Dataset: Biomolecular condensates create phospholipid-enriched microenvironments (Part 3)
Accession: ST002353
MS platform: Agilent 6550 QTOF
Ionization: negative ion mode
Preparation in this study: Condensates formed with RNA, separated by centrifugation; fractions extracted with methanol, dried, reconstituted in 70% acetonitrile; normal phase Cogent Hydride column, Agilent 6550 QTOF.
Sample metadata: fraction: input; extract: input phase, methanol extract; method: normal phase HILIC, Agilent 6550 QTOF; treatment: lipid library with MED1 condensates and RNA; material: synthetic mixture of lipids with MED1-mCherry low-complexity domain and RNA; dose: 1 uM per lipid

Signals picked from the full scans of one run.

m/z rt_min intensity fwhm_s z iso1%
359.040 9.54 1.6e5 14 1 16
339.049 9.55 6.7e4 14 - -
321.038 9.55 4.9e4 13 - -
360.999 9.57 5.5e4 15 - -
203.067 9.59 4.7e4 22 - -
344.000 9.60 4.1e4 14 - -
389.051 9.64 1.2e5 12 - -
605.157 9.64 4.3e4 8 - -
292.892 9.65 9.8e4 14 - -
145.039 9.65 9.1e4 12 - -
310.902 9.65 6.4e4 14 - -
313.065 9.65 4.7e4 11 - -
391.010 9.67 4.5e4 11 - -
369.061 9.67 4.1e4 10 - -
291.085 9.69 7.5e6 12 1 10
604.178 9.72 7.3e4 14 - -
388.066 9.77 2.0e5 14 - -
312.081 9.77 5.2e4 16 - -
603.187 9.79 1.5e5 10 - -
390.026 9.79 1.2e5 13 - -
368.076 9.79 1.0e5 14 - -
246.109 9.79 6.5e4 11 - -
290.101 9.80 1.8e7 13 - -
581.206 9.80 2.5e5 9 1 24
215.068 9.85 1.3e6 12 1 9
314.994 9.87 5.7e4 13 - -
635.112 9.88 4.1e4 9 - -
343.020 9.90 8.9e4 9 - -
344.006 9.93 1.1e5 12 1 16
307.080 9.95 2.8e6 10 1 11
201.088 9.95 7.7e4 10 - -
385.055 9.95 6.4e4 10 - -
405.070 9.97 1.7e5 10 1 14
233.078 9.97 1.3e5 10 - -
176.943 9.97 1.3e5 11 - -
157.098 9.97 1.1e5 10 - -
98.965 9.97 4.8e4 11 - -
169.017 9.97 4.0e4 144 - -
223.134 9.98 2.9e5 155 - -
611.205 9.98 7.6e4 14 1 28
319.115 10.00 1.2e5 16 1 15
310.902 10.00 7.5e4 13 - -
327.081 10.02 4.7e4 13 - -
292.892 10.03 9.9e4 14 - -
292.946 10.03 7.1e4 16 - -
252.015 10.03 4.0e4 18 - -
194.906 10.05 7.8e4 18 - -
224.137 10.08 4.3e4 147 - -
313.065 10.12 7.6e4 14 - -
351.050 10.13 1.8e5 27 1 19
369.060 10.13 1.6e5 14 1 18
333.039 10.13 4.2e4 12 - -
389.051 10.15 2.7e5 12 1 14
391.009 10.15 2.0e5 13 1 22
238.892 10.23 1.1e5 22 - -
605.147 10.30 6.4e5 10 1 35
292.156 10.30 3.7e5 14 - -
313.054 10.30 3.1e5 7 1 25
919.208 10.30 7.5e4 8 1 61
289.487 10.30 5.3e4 9 - -
115.921 10.40 5.8e4 6 - -
241.145 10.40 4.4e4 6 - -
307.101 10.40 4.3e4 7 - -
117.019 10.43 4.3e4 8 - -
329.030 10.55 1.5e5 13 - -
951.159 10.56 8.1e4 9 - -
164.012 10.56 7.8e4 12 - -
913.213 10.58 5.4e5 11 1 34
621.121 10.58 3.0e5 13 1 22
292.088 10.66 8.0e6 47 1 17
605.156 10.73 3.1e5 9 1 22
291.087 10.78 2.5e7 432 - -
247.094 10.81 1.9e5 46 - -
294.092 10.81 1.2e5 47 - -
145.039 10.83 6.2e5 9 - -
123.044 10.83 1.4e5 9 - -
145.540 10.83 8.3e4 9 - -
215.068 10.94 4.0e5 6 - -
329.030 10.94 1.4e5 7 - -
233.078 10.96 4.7e5 5 1 10
122.970 11.01 2.3e6 24 - -
124.967 11.01 7.7e4 25 - -
313.065 11.01 4.4e4 157 - -
98.972 11.03 1.5e5 40 - -
123.969 11.03 1.2e5 24 - -
100.968 11.03 7.4e4 28 - -
320.881 11.03 7.1e4 17 - -
176.949 11.03 5.7e4 65 - -
262.910 11.03 4.3e4 17 - -
180.941 11.09 2.0e5 26 - -
240.908 11.09 7.6e4 23 - -
238.912 11.11 4.6e4 32 - -
286.911 11.12 4.9e4 28 - -
284.915 11.19 1.1e5 31 - -
178.945 11.21 6.4e4 41 - -
283.264 11.21 5.2e4 317 - -
342.886 11.26 4.1e4 25 - -
144.976 11.34 5.1e4 52 - -
606.158 11.51 4.9e4 144 - -
605.156 11.57 2.0e5 145 - -
